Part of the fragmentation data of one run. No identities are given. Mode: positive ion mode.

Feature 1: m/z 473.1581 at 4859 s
strong (>30%): 195.0361 237.0832 361.1575 417.2192
medium (5-30%): 103.0753 104.9920 116.9674 123.0420 181.0838 296.9438
weak (<5%): 137.0574 195.9169 207.9159 267.1281 268.0168 320.9706 341.1593 413.0957

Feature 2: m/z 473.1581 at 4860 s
strong (>30%): 237.0302 417.2450 455.3898
medium (5-30%): 195.0105 385.3730 387.9882 391.2006 413.2245 415.2522 454.4805 456.3102
weak (<5%): 287.2052 290.9862 399.2914 414.2247

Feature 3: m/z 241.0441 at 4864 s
strong (>30%): 181.0099 181.9681 223.1825
medium (5-30%): 183.0101 195.1921 199.1056 205.2054 224.1519

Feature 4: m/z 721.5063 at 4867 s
strong (>30%): 184.0734
medium (5-30%): 185.0772 400.9989
weak (<5%): 126.8896 207.9657 560.0054 612.6700

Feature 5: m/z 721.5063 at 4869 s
strong (>30%): 660.9636 661.6639 662.9059 663.5814 703.5721 704.5360
medium (5-30%): 183.9766 485.2863 574.4882 575.5363 576.6286 597.5369 607.4384 629.5068 633.5082 636.1774 640.2291 676.8394 678.1853 679.6656 685.5195 702.8471

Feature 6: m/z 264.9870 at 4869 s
strong (>30%): 222.9770 264.9872
medium (5-30%): 221.9929 223.9785 247.2423

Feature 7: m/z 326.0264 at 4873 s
strong (>30%): 224.9792 266.9866
medium (5-30%): 98.9840 223.9950 249.9746 266.0059 267.0107 267.9932

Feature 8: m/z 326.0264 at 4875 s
strong (>30%): 266.9792
medium (5-30%): 137.0253 197.1773 244.9889 251.0372 253.1050 285.2440 291.2892 308.3338 309.1595 310.3607
weak (<5%): 177.0753 183.0156 266.1593 269.0489

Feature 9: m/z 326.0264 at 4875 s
strong (>30%): 224.9791 266.0061 266.9897
medium (5-30%): 223.9785

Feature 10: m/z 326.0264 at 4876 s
strong (>30%): 266.0311 267.0674 308.2683
medium (5-30%): 241.1610 265.1685 284.2354 307.2709 309.1762
weak (<5%): 226.2439 233.2545 238.1931 289.3315 290.3503

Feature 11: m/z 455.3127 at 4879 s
strong (>30%): 455.3165
medium (5-30%): 395.1224 397.2459 437.2479
weak (<5%): 265.1187 267.0534 269.1112 309.0485 315.1653 323.1947 325.2889 329.2013 353.1614 359.0775 367.1943 370.0366 371.0698 373.0618 381.2936 419.3682 438.2674 447.2279

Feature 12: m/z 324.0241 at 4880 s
strong (>30%): 264.0816 265.0125 305.2700 306.2295
medium (5-30%): 137.0458 138.9708 179.1020 180.0459 181.0555 222.1805 235.2386 239.0619 251.1815 261.1635 262.2427 263.2238 266.0187 279.0724 281.2704 282.1589 296.3112 307.2653

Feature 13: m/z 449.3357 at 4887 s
strong (>30%): 138.0014 149.0240 150.0263 179.0269 266.9869 351.8064 391.2271
medium (5-30%): 116.9847 120.9768 130.1020 225.9221 282.7922 383.3352 441.3685

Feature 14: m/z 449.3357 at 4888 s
strong (>30%): 389.2129 391.1827 431.3973
medium (5-30%): 141.0574 142.1374 179.0965 289.2256 290.2419 291.2247 308.2207 309.2223 361.3304 365.2083 367.2637 387.3946 390.1750 393.1374 405.3130 407.3095 430.7595 432.2831 440.8638

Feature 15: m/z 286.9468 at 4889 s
strong (>30%): 104.9923
medium (5-30%): 177.0679

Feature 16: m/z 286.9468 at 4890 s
strong (>30%): 104.8787 269.1744
medium (5-30%): 177.0784 205.0081 213.0618 226.0677 227.0026 228.9014 241.1163 243.0484 244.1693 245.1118 268.1725 270.2147
weak (<5%): 228.0454 251.1950 259.1846

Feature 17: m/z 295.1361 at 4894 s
strong (>30%): 237.1744 277.1602
medium (5-30%): 137.1541 149.0896 165.0894 178.9674 207.1101 221.1280 235.1045 239.2069 249.2972 253.1603 259.2340 278.2424
weak (<5%): 123.0681 181.1257 233.1224 236.1321 252.2008

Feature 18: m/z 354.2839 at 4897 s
strong (>30%): 103.0633 175.0293 337.3032
medium (5-30%): 294.2121 336.3325

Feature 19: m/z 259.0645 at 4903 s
strong (>30%): 217.0517 241.2106
medium (5-30%): 149.1468 157.0087 177.0917 198.2454 199.1004 201.1464 214.1669 215.1974 229.1749 242.1691
weak (<5%): 90.0738 183.0605 205.1685 213.1453 217.9059 243.2040

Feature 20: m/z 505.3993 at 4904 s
strong (>30%): 445.2285 487.4385
medium (5-30%): 335.1982 347.3081 417.3210 419.8852 420.9788 423.0574 433.2118 443.2990 444.3625 446.2705 447.3013 448.3351 459.4259 488.3267 496.7609
weak (<5%): 301.1160 311.1647 387.1000 462.5620

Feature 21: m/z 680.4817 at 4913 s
strong (>30%): 595.3940 624.5715 662.6052 663.6035
medium (5-30%): 367.2213 450.1880 535.6959 563.3071 568.5298 575.1989 596.4596 598.5757 599.3428 603.8101 618.1663 619.6877 620.5653 621.4233 622.4690 623.2701 644.6072 645.4663

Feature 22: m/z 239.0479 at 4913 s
strong (>30%): 116.9680 117.9713 138.0005 195.0362 196.0397 197.0409
medium (5-30%): 134.9787 162.0006 179.0270 180.9950 182.1540
weak (<5%): 138.9849 156.0112 196.1696 222.1849

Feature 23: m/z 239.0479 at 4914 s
strong (>30%): 179.0019 194.9780 195.9820 196.9911 221.1376
medium (5-30%): 124.0359 133.0435 178.0805 181.0955 182.0973 222.1445
weak (<5%): 138.0369 193.1097 220.2765

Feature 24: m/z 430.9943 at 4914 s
strong (>30%): 98.9840 104.9922 208.9534 311.2942
medium (5-30%): 210.9503 312.2989 343.0162 346.6949

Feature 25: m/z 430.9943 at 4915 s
strong (>30%): 311.3344 318.9895 320.9119 349.0796 413.4291
medium (5-30%): 104.9625 208.8916 237.0925 312.3533 343.0580 346.1952 369.3894 370.3437 371.1697 372.1994 373.2200 387.3573 388.3681 389.1677 395.3395 412.4587 414.3091

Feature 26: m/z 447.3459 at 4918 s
strong (>30%): 141.0234 289.0898 307.1534
medium (5-30%): 85.0434 99.0231 148.9069 429.3818
weak (<5%): 287.9859

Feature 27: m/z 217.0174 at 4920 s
strong (>30%): 157.1122 173.1626 199.1299
medium (5-30%): 59.0418 155.1321 158.0503 175.1571 176.0213 181.1013 198.1615
weak (<5%): 115.0343 159.0947

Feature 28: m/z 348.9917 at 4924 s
strong (>30%): 331.2958
medium (5-30%): 209.1429 233.2252 261.3005 266.9942 288.2862 289.0943 290.2751 291.1638 303.2407 305.3490 306.7348 313.1713 321.3125 330.2894
weak (<5%): 149.0620 163.0550 195.1186 247.1262 287.2227 295.2903

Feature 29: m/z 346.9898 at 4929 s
strong (>30%): 329.3278
medium (5-30%): 123.0808 161.0167 175.1075 179.1248 186.9109 193.0319 209.1433 214.1604 235.1870 251.1826 261.9731 263.2144 265.0540 275.1844 285.2084 287.2478 289.0377 305.1817 317.3806 319.3343 330.0829

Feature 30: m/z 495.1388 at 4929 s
strong (>30%): 259.0650 439.2034
medium (5-30%): 383.1413

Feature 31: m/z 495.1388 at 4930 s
strong (>30%): 259.0212 439.2427
medium (5-30%): 383.1811 435.1132 476.4011 477.4626
weak (<5%): 413.1493 437.3065

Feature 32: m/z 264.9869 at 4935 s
strong (>30%): 222.9770 264.9871
medium (5-30%): 221.9929 223.9784 247.2422

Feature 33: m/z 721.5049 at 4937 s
strong (>30%): 184.0028 661.4282 703.6545
medium (5-30%): 573.5307 597.5343 616.2158 636.3965 637.2280 639.2267 640.0723 644.7699 660.7542 662.4781 663.4570 664.3045 676.7673 678.3358 679.6205 685.4104 702.6825 704.5886 705.2971

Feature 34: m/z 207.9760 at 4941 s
strong (>30%): 148.0796 164.0602 165.1624 166.1840 167.0208 191.1241
medium (5-30%): 109.0789 110.0149 113.0607 121.0441 123.0333 125.1170 127.9584 133.1207 134.1606 134.9385 137.1045 147.0852 151.0773 152.1414 162.0959 180.2048

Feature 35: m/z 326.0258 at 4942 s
strong (>30%): 224.9792 266.9868
medium (5-30%): 98.9841 223.9949 249.9744 266.0059 267.0109 267.9929
weak (<5%): 233.0366

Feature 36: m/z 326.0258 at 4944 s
strong (>30%): 266.9902
medium (5-30%): 133.0117 182.9771 197.0089 245.0717 250.9134 253.1413 269.1376 308.2441 309.1967 310.2855
weak (<5%): 123.0823 285.1942 291.2381

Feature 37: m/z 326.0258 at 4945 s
strong (>30%): 265.9826 266.9767 308.1955
medium (5-30%): 265.0122 290.2607 307.2774 309.2136
weak (<5%): 193.0311 241.0774 268.1264 280.2568 289.3252

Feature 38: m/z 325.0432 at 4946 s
strong (>30%): 264.9876 266.0059 307.2544
medium (5-30%): 181.0657 233.2910 237.2459 243.1691 251.2311 263.2047 267.1619 279.2172 282.2483 283.2686 289.3543 306.2926 308.2227
weak (<5%): 137.0923 193.1953 209.1423 248.9583

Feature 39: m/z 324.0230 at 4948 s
strong (>30%): 264.0380 265.0566 305.2000 306.1763
medium (5-30%): 178.9113 179.9188 221.2089 235.0935 239.0506 261.2293 263.2642 266.0558 267.1201 277.0877 279.0119 280.3020 281.1047 282.1451 287.1981 295.2864 296.1924 307.1396

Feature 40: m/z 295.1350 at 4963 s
strong (>30%): 237.0755 277.1670
medium (5-30%): 123.0244 137.0168 151.1448 179.0172 221.0665 235.0063 253.1549 259.2437 278.1090
weak (<5%): 149.0592 195.1687 207.1038 238.0559 249.2240 267.1282

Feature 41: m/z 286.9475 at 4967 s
strong (>30%): 104.9922
medium (5-30%): 177.0677

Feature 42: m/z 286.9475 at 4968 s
strong (>30%): 104.9616 269.2049
medium (5-30%): 155.0559 176.9873 197.1160 205.0607 225.0757 227.1200 228.9396 241.2669 243.1650 244.2141 245.1477 268.2413 270.2005
weak (<5%): 226.1047 228.1295

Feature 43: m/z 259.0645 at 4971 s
strong (>30%): 156.9782 217.0417 241.1062
medium (5-30%): 99.0784 112.1085 175.1144 177.0421 183.1425 198.2389 199.1470 200.0357 201.1714 202.2316 215.1602 216.2184 224.2127 231.0881 240.1685 242.1754
weak (<5%): 151.1121

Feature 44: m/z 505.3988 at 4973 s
strong (>30%): 487.4139 488.4009 496.9745
medium (5-30%): 341.0967 365.3015 417.4724 420.3034 423.1687 431.2702 445.2354 446.2535 447.3039 461.5320 469.4768
weak (<5%): 311.2909 399.2312 403.3815 411.3897 424.0988 429.4761 443.3734 462.4731

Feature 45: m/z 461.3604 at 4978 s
strong (>30%): 149.0234
medium (5-30%): 95.0845 114.0241 195.0994 207.9634 222.9787 255.1211 329.1606 371.1200 401.1636 425.1843 443.3614 450.4136

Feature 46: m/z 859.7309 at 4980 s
strong (>30%): 184.0129 774.7305 799.6569 841.7755
medium (5-30%): 184.9904 413.4227 469.4465 503.0693 575.3105 603.7408 673.7295 719.0716 755.7432 771.8544 772.6453 775.5820 777.4761 800.7851 801.8077 815.9543 823.9470 842.7444

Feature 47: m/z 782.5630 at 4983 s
strong (>30%): 723.6025
medium (5-30%): 599.6671 722.6166 724.5833
weak (<5%): 764.7030

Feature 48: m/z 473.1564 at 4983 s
strong (>30%): 195.0364 237.0831 361.1573 417.2195
medium (5-30%): 103.0757 104.9927 116.9678 296.9430 363.9891
weak (<5%): 302.3674

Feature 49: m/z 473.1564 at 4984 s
strong (>30%): 237.0610 417.2734 455.4507
medium (5-30%): 194.9974 385.3067 388.2422 391.0722 399.3133 413.1183 415.2524 454.4402 456.2950
weak (<5%): 287.1078 341.2765 416.2361

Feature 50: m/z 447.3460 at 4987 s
strong (>30%): 141.0197 289.0501 307.1661
medium (5-30%): 85.0183 99.0055 148.9247 429.3420

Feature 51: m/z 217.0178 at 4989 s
strong (>30%): 155.0753 156.9921 173.1227 199.0480
medium (5-30%): 115.0790 158.0484 175.0780 181.0460
weak (<5%): 111.0671 114.0699 159.1385 200.0861

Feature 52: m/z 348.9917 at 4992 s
strong (>30%): 289.2434 331.2586
medium (5-30%): 123.1392 177.1773 179.0864 194.9896 211.1116 233.1842 235.1758 260.3111 261.0860 267.0399 275.2007 277.1351 291.1826 303.2150 306.3196 307.2315 313.3865 320.2433 332.3359 333.1541

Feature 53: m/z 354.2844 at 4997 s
strong (>30%): 103.0150 175.0386 337.2307
medium (5-30%): 294.2928 336.2454
weak (<5%): 267.1373 295.2331

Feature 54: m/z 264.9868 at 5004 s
strong (>30%): 222.9771 264.9873
medium (5-30%): 221.9929 223.9785 247.2423

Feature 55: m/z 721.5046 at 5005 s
strong (>30%): 184.0734
medium (5-30%): 142.8717 185.0760 198.0114 270.2245 272.0531 276.8651 400.9986 446.2049 604.9512 690.8239
weak (<5%): 130.0008 372.1281 542.9468

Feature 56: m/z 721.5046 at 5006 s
strong (>30%): 183.9772 661.5919 663.5411 703.6209
medium (5-30%): 469.3331 485.2700 547.5338 575.5053 581.6722 597.5750 605.4103 636.3635 637.3196 639.3005 640.2145 660.8834 662.5013 673.3221 679.6031 685.7728 702.6034 704.8154

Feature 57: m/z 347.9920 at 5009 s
strong (>30%): 263.1334 288.1545 290.1466 329.3547 330.3434 331.2730
medium (5-30%): 169.1444 179.9828 196.0468 203.0478 209.1441 210.1243 221.2304 236.1165 252.1655 274.1614 291.0927 292.2122 302.3333 303.2608 305.1844 306.2392

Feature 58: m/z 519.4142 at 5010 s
strong (>30%): 459.3842 501.4560
medium (5-30%): 253.1117 281.1963 387.3929 417.4267 431.4516 434.2009 435.0758 437.2326 445.4241 457.4862 460.4374 461.3807 474.3393 475.4800 477.7263 483.5477 502.3319 503.3371 510.2517
weak (<5%): 311.3456

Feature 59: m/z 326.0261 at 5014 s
strong (>30%): 265.9820 308.2253
medium (5-30%): 265.1229 267.0164 268.0944 284.2228 307.2374 309.1642
weak (<5%): 181.1780 237.1006 241.0504 244.0998 252.1858 282.1267 289.2308

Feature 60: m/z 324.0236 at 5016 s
strong (>30%): 264.1201 265.1131 305.2647 306.2248 307.2121
medium (5-30%): 137.1361 179.0702 180.0510 210.1472 235.1744 239.1323 242.1495 261.2173 262.2133 266.1867 267.1454 268.2534 277.2267 280.3417 282.3325 287.3601 296.2568

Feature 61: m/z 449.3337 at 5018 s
strong (>30%): 389.3573 431.3802
medium (5-30%): 141.0609 142.1374 267.1638 289.2720 290.1916 291.2746 308.3266 309.2372 361.3622 364.1508 365.1926 367.2356 390.3404 391.3165 392.2910 403.2948 405.1063 407.3336 413.4583 432.3150

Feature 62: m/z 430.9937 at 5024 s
strong (>30%): 98.9840 104.9923 208.9534 311.2946
medium (5-30%): 210.9501 312.2977 320.9179 343.0139 361.0264

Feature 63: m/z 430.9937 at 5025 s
strong (>30%): 311.2675 318.9117 320.9147 349.0110 371.1783 413.3072
medium (5-30%): 104.9079 208.9545 237.0882 342.2143 343.1018 346.1835 347.1437 369.2313 372.1797 373.1508 387.1450 389.1325 395.1945 403.4248 412.2866 414.1330

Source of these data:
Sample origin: Homo sapiens
Instrument: LTQ Orbitrap Velos
Preparation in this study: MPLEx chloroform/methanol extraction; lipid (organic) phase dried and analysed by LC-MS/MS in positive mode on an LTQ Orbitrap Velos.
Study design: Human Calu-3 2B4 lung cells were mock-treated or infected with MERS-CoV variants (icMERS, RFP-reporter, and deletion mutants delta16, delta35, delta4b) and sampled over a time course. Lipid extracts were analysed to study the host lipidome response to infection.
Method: lipidomics, positive mode
Material: Calu-3 2B4 cells
Time: 3 hours
Treatment: MERS-CoV expressing RFP infection
Project: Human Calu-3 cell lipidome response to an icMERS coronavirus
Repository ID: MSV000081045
